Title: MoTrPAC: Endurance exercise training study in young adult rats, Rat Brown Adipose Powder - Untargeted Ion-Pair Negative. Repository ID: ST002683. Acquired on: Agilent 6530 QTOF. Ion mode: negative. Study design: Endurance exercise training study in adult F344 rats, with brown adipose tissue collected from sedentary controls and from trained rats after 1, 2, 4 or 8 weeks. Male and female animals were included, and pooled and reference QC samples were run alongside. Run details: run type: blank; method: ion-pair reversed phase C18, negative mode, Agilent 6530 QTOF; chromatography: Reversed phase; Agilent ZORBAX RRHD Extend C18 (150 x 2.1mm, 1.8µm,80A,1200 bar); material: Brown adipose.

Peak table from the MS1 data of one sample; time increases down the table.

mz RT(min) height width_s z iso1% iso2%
585.258 14.97 3.8e3 4 - - -
953.493 14.97 2.8e3 4 - - -
411.244 14.97 1.7e3 8 - - -
755.211 14.97 1.3e3 4 - - -
1115.186 14.99 3.0e3 5 - - -
670.232 14.99 1.5e3 4 - - -
687.323 14.99 1.4e3 6 - - -
630.515 14.99 1.2e3 7 - - -
481.235 15.01 2.0e3 6 - - -
561.255 15.02 3.5e3 5 1 38 -
929.492 15.02 2.6e3 6 1 42 25
731.211 15.02 2.4e3 6 - - -
540.331 15.02 2.0e3 6 - - -
1124.650 15.02 1.8e3 5 - - -
546.277 15.02 1.2e3 10 - - -
663.324 15.04 3.6e3 6 1 39 -
660.348 15.04 3.4e3 6 1 32 -
520.232 15.04 3.3e3 6 1 22 -
830.501 15.04 2.5e3 5 1 67 -
816.487 15.04 1.8e3 5 - - -
1014.472 15.04 1.7e3 5 1 41 -
1047.485 15.04 1.6e3 6 1 59 -
995.611 15.04 1.4e3 4 - - -
915.479 15.04 1.4e3 7 - - -
504.311 15.04 1.3e3 6 - - -
1099.447 15.04 1.2e3 5 - - -
349.205 15.06 3.6e3 5 - - -
943.508 15.06 2.7e3 4 1 45 -
1052.335 15.06 2.0e3 9 1 49 -
526.456 15.07 1.4e3 8 - - -
1028.485 15.07 1.3e3 5 1 62 -
518.213 15.09 2.2e3 8 - - -
1160.945 15.09 2.0e3 13 - - -
698.285 15.09 1.9e3 4 - - -
680.112 15.09 1.9e3 11 - - -
62.987 15.09 1.8e3 34 - - -
597.304 15.09 1.8e3 4 - - -
567.103 15.09 1.3e3 21 - - -
934.042 15.11 3.6e3 13 - - -
695.311 15.11 1.9e3 5 - - -
421.203 15.11 1.8e3 11 - - -
353.215 15.11 1.6e3 7 - - -
765.090 15.11 1.6e3 11 - - -
1050.322 15.11 1.6e3 12 - - -
1020.021 15.11 1.4e3 12 - - -
631.336 15.12 3.6e3 5 1 33 -
628.360 15.12 1.5e3 10 - - -
834.533 15.14 2.6e3 5 - - -
342.201 15.14 1.6e3 10 - - -
508.222 15.14 1.3e3 8 - - -
1023.486 15.14 1.2e3 4 - - -
457.400 15.16 2.3e3 6 - - -
569.320 15.16 1.8e3 9 - - -
636.355 15.16 1.6e3 6 1 50 -
919.507 15.16 1.6e3 6 1 36 -
1019.020 15.19 3.2e3 12 - - -
1103.998 15.19 3.0e3 12 1 32 -
1188.977 15.19 2.8e3 12 - - -
595.136 15.19 2.1e3 13 - - -
935.044 15.19 1.3e3 13 - - -
368.239 15.19 1.3e3 17 - - -
995.972 15.21 1.4e3 14 - - -
552.086 15.22 1.5e3 38 - - -
358.198 15.22 1.3e3 38 - - -
357.311 15.22 1.3e3 14 - - -
692.312 15.24 3.5e3 6 1 40 -
868.064 15.24 3.3e3 13 - - -
425.257 15.24 3.2e3 6 - - -
1122.996 15.24 2.9e3 14 1 36 21
862.269 15.24 2.9e3 4 - - -
953.041 15.24 2.8e3 14 - - -
947.246 15.24 2.5e3 4 - - -
777.290 15.24 2.1e3 5 - - -
301.217 15.24 2.0e3 5 - - -
760.426 15.24 1.8e3 3 - - -
910.995 15.24 1.7e3 14 - - -
1093.199 15.24 1.4e3 4 - - -
1075.972 15.24 1.3e3 20 1 49 -
783.085 15.24 1.3e3 13 - - -
1124.206 15.24 1.3e3 16 - - -
656.061 15.24 1.3e3 5 - - -
806.620 15.24 1.2e3 79 - - -
469.284 15.26 3.4e3 3 - - -
668.312 15.26 2.4e3 7 - - -
367.230 15.26 2.1e3 20 - - -
566.501 15.26 1.9e3 9 1 43 -
838.268 15.26 1.9e3 4 - - -
753.291 15.26 1.8e3 6 - - -
491.323 15.26 1.6e3 24 - - -
1039.229 15.26 1.5e3 6 - - -
513.309 15.29 1.8e3 4 - - -
820.518 15.31 3.4e3 8 1 61 25
891.478 15.31 1.9e3 8 1 69 -
772.548 15.31 1.8e3 5 - - -
148.970 15.31 1.4e3 27 - - -
721.329 15.32 2.6e3 4 1 54 -
724.301 15.32 2.5e3 5 - - -
540.331 15.32 2.3e3 6 - - -
309.204 15.32 2.2e3 5 - - -
792.485 15.32 2.0e3 9 - - -
811.484 15.32 1.5e3 6 1 53 -
1134.657 15.32 1.3e3 4 - - -
582.375 15.32 1.3e3 8 - - -
592.295 15.32 1.3e3 6 - - -
718.352 15.32 1.2e3 6 - - -
1193.440 15.32 1.2e3 9 1 51 -
905.495 15.34 2.0e3 7 1 49 30
1108.462 15.34 1.7e3 10 - - -
976.455 15.34 1.3e3 9 - - -
1023.486 15.36 2.5e3 9 1 54 -
405.222 15.36 2.2e3 5 - - -
351.222 15.37 2.7e3 5 - - -
1159.430 15.37 1.3e3 5 1 101 49
619.318 15.37 1.3e3 6 - - -
409.236 15.39 2.8e3 7 - - -
1004.337 15.41 2.4e3 7 - - -
363.221 15.41 1.9e3 5 - - -
281.248 15.41 1.7e3 42 - - -
491.324 15.41 1.5e3 5 - - -
563.272 15.41 1.4e3 5 - - -
733.226 15.41 1.2e3 6 - - -
381.246 15.42 2.8e3 13 1 31 -
662.366 15.42 2.3e3 6 1 31 -
1078.671 15.42 2.0e3 7 1 86 -
1163.645 15.42 2.0e3 8 1 70 -
601.309 15.42 1.3e3 5 - - -
665.340 15.44 2.8e3 7 1 24 -
498.247 15.44 1.6e3 7 - - -
449.943 15.44 1.4e3 37 - - -
1104.683 15.44 1.4e3 4 1 77 -
600.412 15.44 1.4e3 9 - - -
1030.352 15.46 2.1e3 10 1 59 -
435.253 15.46 1.8e3 7 - - -
537.416 15.46 1.6e3 14 1 46 -
457.400 15.47 2.6e3 6 - - -
395.247 15.47 2.5e3 4 - - -
335.220 15.47 1.8e3 10 - - -
338.195 15.49 1.7e3 8 - - -
397.149 15.49 1.2e3 31 - - -
444.308 15.51 1.8e3 4 - - -
1075.967 15.54 2.1e3 68 - - -
439.273 15.54 2.1e3 5 - - -
424.390 15.54 1.9e3 5 - - -
526.458 15.56 2.4e3 5 - - -
483.300 15.56 2.3e3 6 - - -
436.285 15.56 2.3e3 6 - - -
684.296 15.56 1.2e3 5 - - -
401.340 15.57 1.8e3 4 - - -
527.326 15.57 1.5e3 7 - - -
538.351 15.59 2.3e3 6 1 54 -
390.312 15.59 2.1e3 54 - - -
388.210 15.59 1.9e3 4 - - -
445.330 15.59 1.3e3 11 - - -
737.486 15.61 3.8e3 5 1 56 -
558.261 15.61 3.6e3 6 - - -
464.286 15.61 2.3e3 9 - - -
520.315 15.61 1.9e3 10 1 32 -
643.237 15.61 1.8e3 4 - - -
520.312 15.62 2.1e3 8 1 30 -
524.299 15.62 1.7e3 5 - - -
813.190 15.62 1.3e3 4 - - -
571.338 15.64 3.6e3 15 1 38 -
891.996 15.64 1.5e3 67 - - -
281.244 15.67 2.6e3 4 - - -
461.144 15.67 2.1e3 5 - - -
496.309 15.67 2.0e3 21 - - -
1160.944 15.67 1.9e3 70 - - -
1005.005 15.67 1.7e3 80 - - -
595.319 15.67 1.5e3 6 - - -
954.044 15.67 1.3e3 28 - - -
976.974 15.69 1.4e3 42 - - -
568.358 15.69 1.4e3 28 - - -
403.301 15.69 1.3e3 13 - - -
443.240 15.69 1.2e3 5 - - -
990.990 15.71 2.5e3 44 - - -
467.108 15.71 1.4e3 69 - - -
570.329 15.71 1.2e3 20 - - -
981.957 15.72 1.9e3 71 - - -
828.791 15.72 1.6e3 63 - - -
1089.983 15.74 2.1e3 60 1 31 -
577.306 15.76 1.2e3 6 - - -
467.288 15.77 1.3e3 26 - - -
586.355 15.79 2.1e3 7 - - -
540.365 15.79 1.6e3 9 - - -
593.478 15.81 1.7e3 19 - - -
670.332 15.81 1.7e3 4 - - -
62.987 15.82 2.4e3 49 - - -
267.232 15.82 1.2e3 15 - - -
920.028 15.84 2.4e3 39 - - -
732.621 15.84 1.4e3 20 - - -
651.079 15.86 3.4e3 94 - - -
569.359 15.87 3.6e3 6 - - -
736.056 15.89 2.9e3 87 - - -
910.994 15.89 2.1e3 69 - - -
656.473 15.89 2.0e3 9 - - -
1167.696 15.89 1.6e3 54 - - -
433.331 15.89 1.3e3 6 - - -
250.145 15.91 3.1e3 5 - - -
896.979 15.91 2.3e3 61 - - -
1066.933 15.91 1.8e3 46 - - -
994.586 15.91 1.6e3 4 1 46 -
1165.927 15.91 1.6e3 66 - - -
807.018 15.91 1.5e3 24 - - -
574.454 15.91 1.4e3 7 - - -
305.249 15.92 1.6e3 5 - - -
919.024 15.92 1.5e3 53 - - -
256.235 15.94 1.7e3 6 - - -
1039.021 15.94 1.3e3 72 - - -
955.258 15.94 1.3e3 7 - - -
562.361 15.97 2.6e3 9 1 47 -
125.983 15.97 1.4e3 61 - - -
480.310 15.99 3.4e3 6 1 32 -
491.324 15.99 1.6e3 43 - - -
499.363 15.99 1.2e3 7 - - -
225.926 16.01 1.6e3 21 - - -
1032.368 16.02 1.3e3 15 1 44 -
581.117 16.02 1.3e3 5 - - -
1180.195 16.04 2.8e3 8 1 38 -
391.254 16.06 1.2e3 5 - - -
585.528 16.07 3.2e3 7 1 40 -
637.063 16.07 2.4e3 11 - - -
434.169 16.07 1.7e3 10 - - -
812.002 16.07 1.6e3 77 - - -
507.191 16.07 1.4e3 6 - - -
618.431 16.07 1.4e3 4 - - -
425.188 16.09 3.1e3 6 - - -
1124.209 16.09 2.8e3 59 - - -
995.972 16.09 1.8e3 69 - - -
913.768 16.09 1.5e3 72 - - -
923.867 16.09 1.2e3 6 - - -
657.831 16.11 1.2e3 33 - - -
821.034 16.12 2.8e3 69 - - -
528.475 16.12 2.0e3 6 1 35 -
835.050 16.14 2.4e3 72 - - -
1080.949 16.14 2.0e3 67 - - -
722.040 16.16 1.7e3 50 1 33 -
658.489 16.16 1.7e3 16 - - -
783.085 16.16 1.5e3 67 - - -
572.851 16.16 1.2e3 11 - - -
869.276 16.17 1.8e3 37 - - -
827.786 16.17 1.3e3 53 - - -
567.104 16.17 1.3e3 29 - - -
834.044 16.17 1.2e3 42 - - -
954.254 16.19 3.0e3 49 - - -
732.454 16.19 2.3e3 7 1 50 -
826.017 16.19 2.0e3 70 - - -
669.458 16.19 1.9e3 6 - - -
1083.723 16.19 1.6e3 53 - - -
463.161 16.20 1.6e3 7 - - -
451.204 16.20 1.2e3 5 - - -
906.011 16.22 2.6e3 78 - - -
448.228 16.22 1.5e3 7 - - -
742.808 16.22 1.4e3 32 - - -
293.177 16.24 1.2e3 19 - - -
997.742 16.25 1.9e3 66 1 88 -
1168.701 16.25 1.9e3 15 - - -
566.102 16.27 3.6e3 83 - - -
1039.232 16.27 3.1e3 66 - - -
658.836 16.29 1.7e3 70 - - -
1088.977 16.29 1.5e3 15 - - -
573.858 16.29 1.3e3 51 - - -
1082.720 16.30 1.9e3 25 - - -
570.330 16.30 1.2e3 36 1 42 -
762.538 16.32 2.7e3 8 - - -
269.248 16.35 3.6e3 7 1 24 -
1123.998 16.35 1.3e3 70 - - -
743.814 16.39 1.6e3 53 - - -
492.319 16.40 3.2e3 13 1 38 -
506.243 16.42 2.2e3 7 - - -
912.764 16.42 1.8e3 62 - - -
1174.959 16.42 1.6e3 79 - - -
444.250 16.42 1.5e3 6 1 46 -
443.247 16.44 2.9e3 8 - - -
467.287 16.44 2.6e3 8 - - -
468.288 16.44 2.2e3 8 - - -
507.246 16.44 1.6e3 5 - - -
299.153 16.45 1.2e3 37 - - -
1151.911 16.47 1.5e3 67 - - -
605.341 16.47 1.2e3 4 - - -
390.000 16.49 2.0e3 61 - - -
495.305 16.52 1.8e3 9 - - -
937.582 16.52 1.4e3 4 - - -
417.325 16.54 1.5e3 4 - - -
716.459 16.57 1.8e3 13 1 51 -
459.327 16.59 3.7e3 9 - - -
748.486 16.60 3.1e3 9 1 46 -
729.596 16.60 1.4e3 29 - - -
125.984 16.62 1.3e3 16 - - -
1190.446 16.64 3.2e3 43 - - -
392.975 16.64 1.3e3 39 - - -
572.312 16.65 2.9e3 8 1 43 29
545.282 16.65 1.9e3 36 - - -
848.576 16.65 1.5e3 6 - - -
794.535 16.70 1.2e3 11 - - -
734.551 16.72 1.2e3 12 - - -
313.169 16.74 2.3e3 107 - - -
358.198 16.77 1.5e3 96 - - -
803.607 16.77 1.3e3 9 - - -
906.479 16.79 1.2e3 58 - - -
885.586 16.80 1.4e3 6 - - -
896.637 16.80 1.3e3 11 - - -
542.313 16.82 1.2e3 10 - - -
546.281 16.84 1.3e3 11 - - -
793.583 16.85 2.0e3 13 - - -
369.300 16.85 1.7e3 10 - - -
749.553 16.87 1.2e3 19 - - -
906.536 16.89 1.5e3 22 - - -
862.627 16.90 1.7e3 14 - - -
495.300 16.90 1.4e3 21 - - -
484.277 16.92 3.5e3 8 1 33 -
734.548 16.92 1.8e3 15 - - -
795.554 16.92 1.4e3 46 - - -
928.533 16.94 1.6e3 14 1 49 -
738.524 16.94 1.4e3 13 - - -
125.983 16.95 1.7e3 40 - - -
477.951 16.95 1.2e3 27 - - -
860.592 16.97 2.3e3 9 - - -
141.017 16.99 2.9e3 29 - - -
886.619 16.99 2.0e3 13 - - -
731.546 16.99 1.5e3 14 - - -
498.296 16.99 1.3e3 9 - - -
789.548 17.00 1.4e3 18 - - -
599.404 17.00 1.3e3 33 - - -
821.502 17.02 2.0e3 52 - - -
705.519 17.04 1.5e3 18 - - -
878.647 17.04 1.4e3 7 - - -
613.561 17.05 2.7e3 6 1 38 -
453.220 17.05 2.2e3 8 - - -
1029.874 17.05 1.9e3 9 - - -
983.818 17.05 1.7e3 9 1 81 -
671.521 17.05 1.3e3 5 - - -
465.176 17.07 3.7e3 8 1 29 37
1011.864 17.07 2.4e3 9 1 81 44
1176.459 17.09 3.5e3 16 1 43 -
462.201 17.09 1.4e3 7 - - -
1030.878 17.10 1.9e3 8 - - -
572.311 17.12 3.6e3 8 1 38 -
931.588 17.14 1.3e3 20 - - -
944.577 17.15 3.1e3 14 - - -
875.633 17.15 1.2e3 10 - - -
914.577 17.17 2.6e3 14 - - -
941.606 17.17 1.8e3 16 - - -
744.619 17.17 1.3e3 5 - - -
1020.598 17.19 2.0e3 7 - - -
848.574 17.19 1.9e3 17 - - -
917.550 17.20 3.1e3 17 1 65 -
383.316 17.20 1.7e3 6 - - -
901.582 17.20 1.4e3 23 - - -
781.565 17.25 1.9e3 20 - - -
878.654 17.27 1.8e3 12 - - -
932.576 17.29 1.2e3 9 - - -
739.507 17.32 1.7e3 26 - - -
919.559 17.32 1.2e3 18 - - -
901.593 17.34 1.5e3 21 - - -
906.540 17.34 1.4e3 9 - - -
930.584 17.37 1.3e3 23 1 78 -
